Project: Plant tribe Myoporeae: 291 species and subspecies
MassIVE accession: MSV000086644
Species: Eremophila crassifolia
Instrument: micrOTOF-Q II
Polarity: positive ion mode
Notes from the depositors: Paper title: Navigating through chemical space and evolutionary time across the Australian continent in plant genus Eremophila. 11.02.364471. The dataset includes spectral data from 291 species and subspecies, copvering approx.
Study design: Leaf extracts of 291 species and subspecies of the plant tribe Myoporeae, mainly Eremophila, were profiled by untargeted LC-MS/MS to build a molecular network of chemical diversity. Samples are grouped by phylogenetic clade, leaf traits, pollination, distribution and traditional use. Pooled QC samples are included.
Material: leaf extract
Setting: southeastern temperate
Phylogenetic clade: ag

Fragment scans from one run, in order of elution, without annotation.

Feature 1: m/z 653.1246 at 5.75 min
mass/charge, I
71.048, 5
85.028, 13
163.038, 5
301.070, 100
302.079, 15
303.080, 6
398.080, 5
477.097, 12
478.114, 6
533.159, 5

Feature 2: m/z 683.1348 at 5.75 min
mass/charge, I
331.082, 100
332.086, 16
507.101, 5
683.140, 42

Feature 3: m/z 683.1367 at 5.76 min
mass/charge, I
331.081, 100
332.079, 20
507.112, 11

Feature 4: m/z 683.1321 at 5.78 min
mass/charge, I
331.082, 100
332.088, 12
507.113, 8

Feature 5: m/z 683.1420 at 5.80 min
mass/charge, I
331.081, 100
332.088, 18
507.112, 8
683.146, 46

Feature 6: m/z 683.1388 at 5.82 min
mass/charge, I
331.081, 100
332.087, 19
507.112, 9
683.139, 37

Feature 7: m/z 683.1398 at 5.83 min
mass/charge, I
331.081, 100
332.085, 20
507.113, 11
683.143, 42

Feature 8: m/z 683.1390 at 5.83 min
mass/charge, I
331.080, 100
332.083, 18
507.114, 10
683.145, 41

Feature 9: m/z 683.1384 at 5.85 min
mass/charge, I
331.081, 100
332.085, 17
507.113, 7
683.144, 43

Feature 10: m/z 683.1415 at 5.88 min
mass/charge, I
331.080, 100
332.086, 20
507.120, 8
683.145, 38

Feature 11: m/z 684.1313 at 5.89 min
mass/charge, I
331.080, 100
332.084, 15
507.111, 9

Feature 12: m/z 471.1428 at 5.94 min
mass/charge, I
71.048, 19
85.029, 52
129.054, 23
145.038, 5
147.063, 9
163.040, 100
164.041, 9
165.049, 5
325.091, 11

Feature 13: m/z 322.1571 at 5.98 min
mass/charge, I
97.026, 9
126.055, 13
131.085, 6
133.099, 5
135.044, 8
145.029, 9
149.093, 7
159.079, 9
163.038, 100
177.093, 11

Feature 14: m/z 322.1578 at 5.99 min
mass/charge, I
126.055, 10
131.083, 5
135.045, 5
145.028, 14
149.095, 6
159.083, 6
163.039, 100
177.091, 10

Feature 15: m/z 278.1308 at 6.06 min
mass/charge, I
82.029, 54
85.064, 29
97.028, 34
131.085, 100
148.078, 30
149.096, 49
159.081, 75
160.089, 48
177.092, 37
214.126, 37

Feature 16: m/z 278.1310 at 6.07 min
mass/charge, I
82.029, 84
97.028, 44
105.070, 35
131.085, 100
148.076, 63
149.094, 58
159.081, 93
160.084, 58
177.093, 43
214.124, 57

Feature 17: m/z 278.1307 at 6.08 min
mass/charge, I
82.027, 40
97.028, 46
121.052, 25
131.085, 100
148.074, 41
149.093, 49
159.081, 97
160.089, 45
177.094, 45
214.126, 41

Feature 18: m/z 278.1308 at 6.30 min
mass/charge, I
82.029, 100
131.084, 31
159.081, 51
160.088, 48
161.095, 30
162.091, 31
166.088, 23
214.124, 29
224.105, 23
242.116, 24

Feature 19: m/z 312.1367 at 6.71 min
mass/charge, I
79.056, 14
97.027, 19
119.085, 12
121.066, 17
125.062, 14
147.083, 15
167.070, 100
175.083, 13
181.050, 21
259.094, 21

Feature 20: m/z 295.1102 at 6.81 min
mass/charge, I
91.055, 37
97.029, 99
109.102, 37
111.007, 38
119.086, 74
147.081, 92
175.074, 41
185.096, 46
213.089, 60
259.095, 100

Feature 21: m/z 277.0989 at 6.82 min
mass/charge, I
97.028, 48
105.071, 32
111.007, 100
119.085, 46
133.065, 28
147.080, 67
175.075, 51
185.096, 55
213.091, 42
259.096, 52

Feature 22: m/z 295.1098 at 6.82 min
mass/charge, I
91.054, 45
97.028, 100
111.008, 29
119.085, 72
147.081, 79
175.077, 31
185.096, 39
213.093, 61
241.091, 27
259.098, 67

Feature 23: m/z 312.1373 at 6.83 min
mass/charge, I
97.029, 55
119.085, 35
147.080, 59
165.090, 35
181.050, 39
213.091, 46
231.101, 39
241.084, 38
259.096, 100
277.108, 35

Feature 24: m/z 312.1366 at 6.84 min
mass/charge, I
81.032, 22
91.053, 28
97.028, 46
119.086, 31
147.080, 61
165.092, 31
181.048, 26
213.091, 51
241.087, 37
259.096, 100

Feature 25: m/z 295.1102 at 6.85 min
mass/charge, I
91.054, 50
97.028, 99
119.084, 70
147.080, 100
175.077, 34
185.096, 45
213.091, 63
231.101, 32
241.087, 41
259.096, 73

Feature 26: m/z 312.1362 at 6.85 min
mass/charge, I
97.029, 71
109.100, 26
119.086, 53
147.081, 61
165.091, 51
181.049, 44
213.091, 55
231.101, 26
241.086, 48
259.096, 100

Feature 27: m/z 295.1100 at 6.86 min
mass/charge, I
91.054, 46
97.028, 100
109.102, 29
119.086, 74
147.081, 88
185.095, 37
213.090, 61
231.100, 31
241.084, 33
259.096, 72

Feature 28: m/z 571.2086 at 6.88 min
mass/charge, I
241.085, 7
242.103, 5
259.099, 19
260.100, 5
277.107, 100
278.112, 18

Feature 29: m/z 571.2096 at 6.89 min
mass/charge, I
179.068, 6
241.089, 6
259.097, 11
260.097, 8
277.105, 100
278.108, 25
279.117, 5

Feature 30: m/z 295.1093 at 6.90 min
mass/charge, I
91.055, 39
97.028, 100
109.101, 24
119.086, 57
147.081, 83
175.075, 33
185.096, 54
213.090, 66
241.087, 37
259.097, 65

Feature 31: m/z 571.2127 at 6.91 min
mass/charge, I
193.085, 5
193.194, 4
241.090, 7
259.095, 26
277.106, 100
278.113, 24

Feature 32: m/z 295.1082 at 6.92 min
mass/charge, I
91.054, 34
97.028, 100
111.007, 29
119.085, 54
147.080, 80
175.075, 34
185.095, 46
213.090, 57
241.085, 39
259.097, 50

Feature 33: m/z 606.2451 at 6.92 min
mass/charge, I
181.048, 10
277.106, 71
278.110, 10
293.101, 30
294.108, 6
295.117, 100
296.126, 12
311.110, 5
312.142, 46
313.148, 9

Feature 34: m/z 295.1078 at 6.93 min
mass/charge, I
91.053, 34
97.028, 100
111.007, 25
119.085, 50
147.080, 70
175.076, 31
185.095, 51
213.090, 63
241.086, 33
259.096, 49

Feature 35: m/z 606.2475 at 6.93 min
mass/charge, I
181.050, 7
259.095, 5
277.105, 79
278.110, 14
293.098, 32
294.103, 7
295.118, 100
296.119, 20
312.142, 52
313.149, 8

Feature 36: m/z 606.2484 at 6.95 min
mass/charge, I
181.047, 7
277.107, 88
278.109, 12
293.101, 25
295.118, 100
296.120, 18
312.144, 50
313.146, 11

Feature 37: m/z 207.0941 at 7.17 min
mass/charge, I
105.070, 9
133.063, 29
149.064, 12
161.060, 100
162.061, 9
163.079, 13
175.073, 13
176.083, 44
177.053, 9
177.085, 12

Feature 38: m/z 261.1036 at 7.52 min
mass/charge, I
91.055, 9
95.013, 100
96.018, 9
97.028, 14
105.070, 18
119.087, 11
133.066, 8
147.106, 7
169.099, 12
243.101, 18

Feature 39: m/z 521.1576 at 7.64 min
mass/charge, I
109.062, 4
343.094, 4
359.113, 71
360.104, 12
361.110, 4
521.162, 100

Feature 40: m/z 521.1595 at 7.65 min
mass/charge, I
359.114, 84
360.121, 17
360.248, 5
361.108, 4
514.083, 4
521.164, 100

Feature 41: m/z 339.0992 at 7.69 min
mass/charge, I
97.024, 5
117.032, 10
145.031, 24
177.056, 100
178.060, 12
179.052, 7

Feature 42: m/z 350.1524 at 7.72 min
mass/charge, I
108.044, 17
126.053, 14
159.080, 25
197.101, 12
199.103, 12
240.133, 23
268.132, 59
269.135, 13
286.145, 100
287.146, 24

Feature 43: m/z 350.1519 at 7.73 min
mass/charge, I
126.056, 22
154.047, 16
159.082, 19
188.105, 24
192.102, 16
197.093, 28
240.142, 26
268.133, 85
286.141, 100
287.146, 39

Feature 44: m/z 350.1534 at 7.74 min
mass/charge, I
108.042, 13
126.057, 20
159.079, 28
197.104, 15
240.138, 22
258.156, 14
268.130, 70
286.143, 100
287.142, 18
304.150, 15

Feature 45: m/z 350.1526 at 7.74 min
mass/charge, I
152.067, 14
159.088, 10
188.106, 13
199.072, 12
240.142, 17
258.149, 12
268.132, 42
286.144, 100
287.148, 17
314.141, 10

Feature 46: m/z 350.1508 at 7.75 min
mass/charge, I
108.043, 10
126.054, 12
159.079, 10
180.062, 10
240.137, 22
258.151, 12
268.131, 55
286.144, 100
287.146, 20
332.146, 12

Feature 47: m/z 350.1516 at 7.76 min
mass/charge, I
108.042, 11
174.091, 12
188.104, 17
192.102, 13
197.092, 13
240.139, 22
268.134, 39
286.144, 100
287.144, 24
314.134, 11

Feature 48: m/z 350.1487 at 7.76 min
mass/charge, I
126.050, 11
134.058, 13
159.079, 20
192.102, 14
240.147, 19
243.106, 11
268.137, 48
286.143, 100
287.145, 23
314.138, 15

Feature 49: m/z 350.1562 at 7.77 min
mass/charge, I
108.044, 15
159.083, 15
177.094, 12
192.103, 11
197.094, 10
240.138, 10
268.130, 54
269.144, 11
286.143, 100
304.168, 13

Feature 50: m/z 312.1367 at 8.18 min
mass/charge, I
85.064, 36
95.049, 100
97.028, 55
131.086, 52
149.097, 49
159.079, 76
177.089, 91
195.103, 69
201.091, 67
259.099, 45

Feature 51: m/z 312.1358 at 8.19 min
mass/charge, I
95.049, 100
97.028, 43
131.087, 36
133.100, 23
149.097, 40
159.082, 53
177.091, 77
195.101, 41
201.091, 45
259.093, 41

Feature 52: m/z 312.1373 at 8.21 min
mass/charge, I
85.064, 27
95.049, 100
97.028, 42
131.084, 40
149.096, 27
159.079, 48
177.091, 53
195.100, 38
201.093, 48
259.095, 41

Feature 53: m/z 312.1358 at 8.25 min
mass/charge, I
95.048, 100
97.028, 48
131.084, 31
149.095, 40
159.080, 39
177.091, 56
185.097, 34
195.101, 62
201.090, 52
259.098, 33

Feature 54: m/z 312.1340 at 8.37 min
mass/charge, I
85.064, 29
95.048, 16
97.028, 23
131.087, 39
133.103, 15
149.096, 35
159.081, 54
177.090, 100
183.066, 16
195.101, 66

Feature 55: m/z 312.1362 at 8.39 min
mass/charge, I
85.063, 60
95.048, 17
97.030, 27
131.085, 43
133.103, 21
149.097, 47
159.082, 55
177.090, 96
195.101, 100
196.099, 14

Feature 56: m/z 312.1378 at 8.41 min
mass/charge, I
85.064, 46
95.048, 21
97.027, 23
131.085, 55
133.102, 21
149.096, 47
159.080, 65
177.092, 100
178.092, 18
195.101, 97

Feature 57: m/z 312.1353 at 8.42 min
mass/charge, I
85.064, 61
95.049, 24
131.088, 43
149.096, 44
159.079, 79
177.091, 92
178.093, 20
195.102, 100
201.091, 21
259.095, 18

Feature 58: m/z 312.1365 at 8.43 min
mass/charge, I
85.064, 49
95.049, 24
97.028, 27
131.087, 43
149.096, 53
159.081, 77
177.090, 100
195.102, 82
213.090, 19
259.091, 23

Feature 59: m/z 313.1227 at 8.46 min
mass/charge, I
85.064, 62
97.028, 48
131.087, 53
133.100, 42
147.081, 37
149.095, 38
159.081, 79
177.091, 100
195.101, 60
231.101, 31

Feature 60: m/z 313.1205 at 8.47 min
mass/charge, I
85.063, 46
97.028, 53
119.086, 30
131.086, 43
147.082, 37
149.096, 39
159.079, 61
177.090, 100
185.093, 32
195.102, 58
